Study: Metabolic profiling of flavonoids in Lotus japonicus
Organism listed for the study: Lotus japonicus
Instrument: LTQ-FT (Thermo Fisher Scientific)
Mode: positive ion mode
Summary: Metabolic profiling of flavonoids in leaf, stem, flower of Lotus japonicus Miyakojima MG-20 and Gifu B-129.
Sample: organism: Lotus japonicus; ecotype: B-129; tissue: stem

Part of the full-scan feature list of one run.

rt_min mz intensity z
39.95 741.2645 6.5e4 1
39.95 649.2714 4.9e4 1
39.95 758.2912 2.9e4 1
39.95 477.1990 2.8e4 -
39.95 763.2468 2.3e4 -
39.96 627.2894 1.2e5 1
39.96 644.3161 6.9e4 1
39.96 267.2370 4.0e4 -
39.96 827.2063 2.3e4 1
39.98 250.2105 5.1e4 -
39.99 891.1652 2.5e4 1
40.01 457.0763 6.3e4 1
40.02 853.2580 2.1e4 -
40.04 848.3027 4.2e4 1
40.04 589.1948 2.4e4 -
40.05 607.2055 9.0e4 1
40.05 250.2104 5.4e4 -
40.05 756.2755 3.4e4 1
40.05 813.2651 2.6e4 1
40.05 761.2309 2.5e4 1
40.08 567.1740 2.9e4 -
40.10 272.1925 7.6e4 -
40.10 667.3010 2.1e4 1
40.14 267.2370 3.7e4 -
40.15 252.2179 9.7e4 -
40.16 563.1790 2.4e4 1
40.18 564.2105 3.5e4 1
40.20 549.2570 2.8e4 1
40.20 807.2756 2.2e4 -
40.21 252.2180 9.7e4 -
40.23 250.2104 5.7e4 -
40.23 305.1584 2.9e4 -
40.26 633.1826 1.2e5 1
40.26 345.5903 2.6e4 -
40.27 673.1143 3.1e4 1
40.27 378.0312 2.7e4 -
40.29 273.1133 3.0e4 -
40.30 976.3730 4.0e4 1
40.30 981.3291 3.9e4 1
40.30 729.2800 2.5e4 1
40.34 1059.3064 4.2e4 1
40.35 449.1014 9.5e4 1
40.35 697.2958 6.6e4 1
40.35 501.1030 2.2e4 -
40.37 331.1402 4.5e4 -
40.37 714.3223 4.3e4 1
40.37 411.0647 3.7e4 -
40.37 719.2780 3.1e4 1
40.37 418.1041 2.4e4 -
40.38 819.2378 3.7e4 1
40.40 252.2180 8.7e4 -
40.40 919.1972 7.1e4 1
40.40 914.2418 2.6e4 1
40.41 381.0373 3.0e4 -
40.43 376.0342 3.0e4 -
40.46 250.2104 4.8e4 -
40.47 1023.3425 2.2e4 -
40.54 720.2935 7.6e4 1
40.54 305.1583 2.3e4 -
40.55 250.2104 5.1e4 -
40.57 284.2079 3.4e4 -
40.57 271.1853 2.5e4 -
40.58 339.0935 5.7e4 -
40.64 284.2080 4.1e4 -
40.66 955.4061 4.3e4 1
40.68 252.2180 1.0e5 -
40.68 933.4242 6.9e4 1
40.68 501.1029 6.2e4 1
40.68 950.4511 4.6e4 1
40.68 467.2146 4.0e4 -
40.68 321.0830 2.8e4 -
40.68 1107.5662 2.2e4 1
40.68 294.1110 2.1e4 -
40.69 844.2715 1.2e5 1
40.69 250.2104 5.8e4 -
40.69 575.1345 4.6e4 1
40.71 490.2000 4.1e4 -
40.71 271.1860 2.9e4 -
40.71 1131.4967 2.3e4 1
40.71 1118.7322 2.3e4 -
40.72 526.2211 1.0e5 1
40.72 1121.5840 4.7e4 1
40.72 687.2679 2.5e4 1
40.72 300.2030 2.4e4 -
40.72 332.6435 2.2e4 2
40.74 667.2273 5.9e4 1
40.74 681.2808 4.6e4 1
40.74 555.2078 2.2e4 -
40.74 689.2093 2.2e4 1
40.75 533.2256 1.2e5 1
40.75 550.2524 4.8e4 1
40.75 684.2538 4.2e4 1
40.78 635.4193 3.7e4 1
40.80 617.4085 7.8e4 1
40.80 295.2685 7.7e4 -
40.80 990.5350 6.2e4 1
40.80 973.5078 4.7e4 1
40.80 959.5286 4.7e4 1
40.80 995.4907 3.6e4 1
40.80 376.0343 3.1e4 -
40.81 526.7433 2.2e4 -
40.83 682.2381 4.3e4 1
40.83 665.2117 3.6e4 1
40.84 501.1629 2.1e4 -
40.86 876.2830 1.1e5 1
40.86 449.1015 4.2e4 1
40.89 881.2383 4.5e4 1
40.91 250.2104 5.7e4 -
40.91 709.2746 2.6e4 1
40.92 471.0921 3.0e4 -
40.92 271.1854 2.3e4 -
40.92 897.2150 2.1e4 -
40.95 725.2904 3.4e4 1
40.95 760.3281 3.3e4 1
40.95 743.3018 3.0e4 1
40.95 765.2834 2.6e4 -
41.02 568.2266 2.6e4 -
41.03 250.2104 6.2e4 -
41.03 305.1584 2.9e4 -
41.05 603.8023 4.0e4 2
41.05 408.7089 3.4e4 1
41.05 815.2806 2.4e4 1
41.06 667.3010 1.3e5 1
41.06 533.1318 4.5e4 -
41.06 681.2806 2.8e4 1
41.08 408.7148 1.3e5 -
41.08 408.7177 9.5e4 -
41.08 408.7101 4.6e4 -
41.08 271.1863 3.3e4 -
41.08 523.3503 3.2e4 1
41.08 272.4794 3.1e4 3
41.09 252.2180 1.1e5 -
41.09 261.1319 3.7e4 -
41.09 376.0342 3.4e4 -
41.09 378.0313 2.7e4 -
41.12 305.1583 2.7e4 -
41.14 300.2030 2.3e4 -
41.15 267.2371 4.4e4 -
41.15 971.3254 3.1e4 1
41.20 748.2679 1.3e5 1
41.20 976.5551 4.0e4 1
41.20 635.4192 3.5e4 1
41.20 536.3458 3.3e4 1
41.21 252.2180 1.1e5 -
41.21 541.3012 7.6e4 1
41.21 519.3190 6.7e4 1
41.21 617.4083 4.8e4 1
41.21 284.2080 3.8e4 -
41.21 526.2209 3.4e4 -
41.21 959.5286 2.6e4 1
41.25 305.1584 2.5e4 -
41.26 541.1920 1.3e5 1
41.26 597.2212 2.3e4 -
41.28 284.2079 4.2e4 1
41.30 581.1239 2.6e4 -
41.32 627.2893 2.3e4 -
41.32 271.1853 2.2e4 -
41.35 252.2180 1.0e5 -
41.37 660.2536 6.3e4 1
41.37 489.1991 3.9e4 -
41.39 1119.5675 5.7e4 1
41.39 665.2091 4.4e4 1
41.40 305.1583 2.5e4 -
41.45 681.2581 3.1e4 1
41.45 665.2854 2.8e4 1
41.45 947.3250 2.2e4 -
41.49 252.2180 1.1e5 -
41.51 689.2833 4.1e4 -
41.51 901.3427 2.8e4 1
41.51 459.2246 2.7e4 -
41.54 617.4085 4.2e4 1
41.54 990.5348 2.2e4 1
41.57 250.2104 5.7e4 -
41.57 378.0312 2.5e4 -
41.59 971.3251 1.4e5 1
41.59 1007.3627 7.2e4 1
41.59 1120.5714 3.0e4 -
41.59 1006.3634 2.6e4 -
41.59 1011.3186 2.1e4 1
41.61 948.3498 1.1e5 1
41.63 295.2685 7.7e4 -
41.68 252.2180 1.1e5 -
41.68 519.2099 3.9e4 1
41.70 700.2850 1.4e5 1
41.70 705.2405 7.2e4 1
41.70 745.1721 2.2e4 -
41.71 284.2079 4.0e4 -
41.73 815.2810 6.7e4 1
41.76 718.2567 1.4e5 1
41.76 305.1584 2.7e4 -
41.79 525.3659 2.8e4 -
41.79 461.2403 2.5e4 -
41.79 570.2423 2.5e4 -
41.79 506.3671 2.1e4 -
41.80 252.2179 1.2e5 -
41.80 271.1853 2.3e4 -
41.84 811.4231 8.5e4 -
41.84 267.2371 4.2e4 -
41.85 295.2685 8.5e4 -
41.85 681.1699 4.9e4 1
